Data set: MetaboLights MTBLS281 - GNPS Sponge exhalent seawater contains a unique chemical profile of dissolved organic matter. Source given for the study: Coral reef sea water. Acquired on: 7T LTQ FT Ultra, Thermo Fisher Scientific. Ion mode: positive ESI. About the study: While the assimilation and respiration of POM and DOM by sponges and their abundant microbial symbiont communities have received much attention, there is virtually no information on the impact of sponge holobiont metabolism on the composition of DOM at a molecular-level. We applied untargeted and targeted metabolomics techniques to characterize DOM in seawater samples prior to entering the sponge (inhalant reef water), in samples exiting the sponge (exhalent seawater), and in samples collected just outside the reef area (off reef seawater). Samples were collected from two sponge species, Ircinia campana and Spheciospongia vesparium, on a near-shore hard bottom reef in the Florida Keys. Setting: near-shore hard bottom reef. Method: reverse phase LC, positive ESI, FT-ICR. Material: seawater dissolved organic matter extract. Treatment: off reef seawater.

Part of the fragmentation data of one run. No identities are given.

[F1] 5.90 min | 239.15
88.8672 31
132.9447 100
150.9591 9
177.0309 22
193.1129 6
195.0055 12
220.2450 4
221.0006 29
222.1259 7

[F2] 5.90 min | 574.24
494.1561 100
530.2371 3
538.9971 4
543.0473 8
555.1155 4
556.1136 26
557.0937 10

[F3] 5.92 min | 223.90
148.0972 6
149.0067 7
150.0886 8
163.0904 20
164.0692 8
164.9549 7
177.0360 16
178.0387 18
179.1054 13
180.0258 11
195.0516 7
205.0553 91
205.9761 100
207.0540 12

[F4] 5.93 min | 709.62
205.1867 6
569.5914 10
634.2635 7
637.0091 6
648.2426 7
656.0001 6
665.1615 8
666.2067 17
673.0898 12
674.1425 14
691.2219 100
692.1779 40
693.3046 5
700.3806 6

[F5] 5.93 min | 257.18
195.0600 4
197.1138 6
211.0449 27
212.0984 10
213.1066 17
215.1272 5
221.0014 4
224.9916 4
229.1645 6
230.0721 6
238.1865 21
239.0463 80
240.0966 100
248.0335 5

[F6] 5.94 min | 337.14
264.1248 3
273.0814 5
275.0902 13
276.2000 5
277.0284 5
282.2725 3
291.1440 11
292.1543 5
293.1777 14
301.1500 6
309.0902 3
318.1950 20
319.0529 100
320.1360 18

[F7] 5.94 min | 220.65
164.0101 15
174.0843 14
174.9573 42
176.1760 13
177.0535 14
177.9639 27
190.9707 9
192.0784 22
193.0858 32
196.9945 10
202.0803 100
203.0317 93
204.0152 17
212.2594 10

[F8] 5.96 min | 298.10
135.9497 100
162.9691 7
186.1693 4
238.1287 6
252.0729 9
253.0815 5
254.1384 4
261.2784 5
262.1376 6
266.1597 4
270.2342 4
279.1324 25
280.1371 54
281.0941 10

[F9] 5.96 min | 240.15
88.8999 13
89.9436 17
132.9189 31
134.0004 52
152.1574 7
177.0044 7
177.9772 19
194.1543 10
195.1111 10
196.1282 14
211.9967 6
222.0619 100
223.0376 15
231.1908 10

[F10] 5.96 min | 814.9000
399.2554 15
574.3896 16
681.9437 35
706.9375 24
734.2510 17
770.0735 29
771.2745 33
773.7867 17
779.2631 24
783.9349 29
796.0355 100
796.6746 35
797.2525 17
797.8557 39

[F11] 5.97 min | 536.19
473.2378 4
474.2323 5
483.0980 5
490.1450 9
491.1529 5
492.2078 11
493.2960 4
499.4949 4
500.1709 8
500.8715 22
517.2031 21
518.1317 100
519.0964 49
526.9338 4

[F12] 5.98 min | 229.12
118.1003 7
183.0983 100
201.0841 4
210.9907 63
212.0489 6
213.9987 6
229.1239 14
